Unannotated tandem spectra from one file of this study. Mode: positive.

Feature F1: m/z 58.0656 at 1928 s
42.0345|100
43.0419|89
58.0661|81
41.0384|39
43.9530|27

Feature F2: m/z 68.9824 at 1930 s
42.0343|100
41.0382|47
68.9796|28
41.1358|5
42.0556|4

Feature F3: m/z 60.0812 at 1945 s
44.0505|100
43.0181|55
45.0580|18
60.0807|10
42.0346|8
41.0374|3

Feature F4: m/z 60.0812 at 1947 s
44.0501|100
43.0180|22
60.0812|12
42.0331|5
45.0579|5

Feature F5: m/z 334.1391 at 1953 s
162.0542|100
136.0756|94
206.0805|69
206.0972|45
43.0182|40
134.0600|14
207.1090|11
316.1400|10
205.0966|9
274.1045|8
256.1143|7
163.0888|7
129.0546|7
138.0902|6
205.0299|6
190.0869|6
162.0930|5
163.0368|5

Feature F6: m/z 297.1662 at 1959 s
130.9811|100
132.0784|99
209.0559|94
183.0594|85
135.8659|84
123.0420|80
144.1397|76
195.0735|76
166.9997|73
215.0343|73
151.8613|69
45.0344|68
128.9866|66
156.1090|63
250.9411|60
89.0587|60
83.0861|59
135.0761|58

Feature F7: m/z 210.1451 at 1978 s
91.0528|100
70.9574|99
52.9980|76
145.0912|76
122.0632|75
119.0479|71
70.0651|67
143.0707|67
94.0733|54
109.0628|52
82.0707|51
118.0710|48
151.9231|39
154.0936|29
150.0640|26
182.0121|25
178.0461|24
144.8988|21

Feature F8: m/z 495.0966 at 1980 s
319.0616|100
495.0947|29
142.9360|11
320.0648|8
70.0664|7
403.0793|4
387.1647|4
273.0561|4
362.8142|3
321.0030|3
360.1562|3
361.0519|3
317.0459|3
405.0553|3
361.0734|3
301.0525|2
421.9673|2
283.1667|2

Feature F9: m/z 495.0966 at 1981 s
319.0607|100
495.0935|27
142.9372|17
361.0728|6
409.0985|6
318.0698|6
379.0793|5
401.1133|5
71.0845|4
393.0619|4
320.0658|4
465.0815|4
317.0456|4
86.0975|4
419.5139|3
431.0710|3
301.1418|3
477.0800|3

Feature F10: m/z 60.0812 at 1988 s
44.0501|100
45.0577|24
43.0180|15
43.0300|10
44.0218|7
60.0806|5

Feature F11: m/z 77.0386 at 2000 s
51.0242|100
44.9926|28
46.9878|20
45.0126|2

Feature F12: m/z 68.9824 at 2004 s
42.0338|100
41.0389|59
65.9645|16

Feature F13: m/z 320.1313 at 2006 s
320.1298|100
216.1352|15
173.0948|8
99.0808|7
242.1130|7
213.0294|7
214.1258|7
164.0818|7
134.0566|6
123.0734|5
175.1140|5
292.1022|5
79.0531|5
151.1071|5
95.0848|5
187.8526|4
217.0242|4
270.2268|4

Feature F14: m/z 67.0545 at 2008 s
41.0390|100
40.0189|74
65.0362|4

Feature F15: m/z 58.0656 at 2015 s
43.0426|100
42.0346|80
58.0655|46
41.0384|22

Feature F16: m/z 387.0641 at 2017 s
337.0265|100
369.0524|25
339.0430|25
387.0616|23
355.0335|21
343.0786|10
355.1109|9
183.0605|9
299.1341|9
306.0456|9
309.0340|9
199.0063|8
101.1163|7
338.0285|7
301.0423|7
203.0006|6
211.1320|6
288.9988|6

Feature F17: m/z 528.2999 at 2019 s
510.2871|100
511.2893|25
412.3151|18
368.1225|15
430.3240|10
95.0847|6
184.1197|5
185.0883|5
205.0458|5
183.0797|4
499.3028|4
482.1912|4
149.0751|4
252.0428|4
307.0963|3
110.0700|3
245.0713|3
292.0379|3

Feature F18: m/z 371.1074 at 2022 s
339.0873|100
339.0644|97
236.0219|66
295.0712|59
311.0946|52
371.1113|44
130.1041|38
81.0686|36
202.8672|32
248.7962|28
278.1205|27
225.1339|26
225.0703|25
223.0933|24
228.1591|22
148.1188|20
110.0701|20
123.0789|20

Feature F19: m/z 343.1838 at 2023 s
343.1814|100
297.0883|52
268.7897|52
265.7922|50
285.1726|49
72.0788|43
284.1141|40
86.0947|34
296.0912|34
188.1379|32
261.1642|30
293.1009|30
161.1313|29
253.1017|29
297.0292|29
252.1481|28
301.0793|28
231.0107|27

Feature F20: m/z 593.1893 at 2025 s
552.1590|100
70.0647|33
534.1412|30
418.1358|23
417.1249|19
100.0926|19
492.1330|17
562.7690|15
436.1410|15
435.1374|14
358.1137|14
551.2431|14
348.9828|13
376.1240|13
305.1481|12
545.8015|12
506.1523|12
472.2620|11

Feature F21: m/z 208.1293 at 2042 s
144.8666|100
119.0704|71
116.9101|70
110.9895|69
122.0658|59
61.0126|54
131.0126|52
144.9151|41
143.8559|37
57.9351|34
147.0421|32
135.1562|8
163.1102|8
118.1533|5
122.1056|4

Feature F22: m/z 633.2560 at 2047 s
301.1158|100
256.1115|10
255.1087|7
283.1079|7
633.2480|5
253.1176|5
147.1094|4
302.1126|4
145.0588|4
310.1286|4
427.2269|4
612.0518|3
299.1382|3
355.1169|3
569.3267|3
541.1596|3
327.1336|3
624.8087|3

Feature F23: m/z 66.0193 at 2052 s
40.0310|100
56.9645|17
40.0588|4

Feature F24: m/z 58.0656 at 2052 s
42.0341|100
43.0413|59
58.0655|58

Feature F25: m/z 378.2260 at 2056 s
100.1122|100
261.1108|17
243.1004|11
233.1152|11
333.0371|9
279.1190|7
101.1142|7
70.0280|5
315.0280|4
297.0204|4
135.0809|3
215.1074|3
167.0711|3
123.0462|3
334.1080|3
308.9992|3
193.0461|3
207.0998|3

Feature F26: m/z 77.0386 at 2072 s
44.9919|100
55.9452|100
50.0163|77
60.0000|49
46.9878|48
51.0242|30
50.0410|3

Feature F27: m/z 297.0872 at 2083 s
113.9638|100
167.0849|78
154.9865|25
156.0097|16
127.9777|14
168.0097|12
210.0589|12
110.9750|11
219.0982|10
150.0511|9
129.9699|9
182.0241|8
135.1144|8
168.0869|8
157.0235|8
279.0934|7
97.0625|7
114.0560|7

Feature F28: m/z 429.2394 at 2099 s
429.2367|100
234.1090|11
86.0957|11
161.0914|10
411.2250|10
73.0457|9
283.1479|9
58.0656|8
43.0177|8
370.2002|7
271.1104|7
56.0494|7
307.1510|6
191.1018|6
89.0588|6
339.8542|6
130.0494|5
115.9563|5

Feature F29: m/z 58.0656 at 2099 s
42.0338|100
58.0646|46
43.0413|24

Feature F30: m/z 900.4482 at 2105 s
900.4384|100
896.8160|21
503.2217|12
892.8466|12
781.3724|12
896.6152|11
886.1475|11
890.8060|10
897.0280|10
875.4905|10
616.3106|9
782.3852|8
745.9404|8
896.4062|7
187.1083|7
836.6127|7
882.4352|7
203.0645|7

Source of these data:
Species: Homo sapiens
Acquired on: 6545 Q-TOF LC/MS
Project: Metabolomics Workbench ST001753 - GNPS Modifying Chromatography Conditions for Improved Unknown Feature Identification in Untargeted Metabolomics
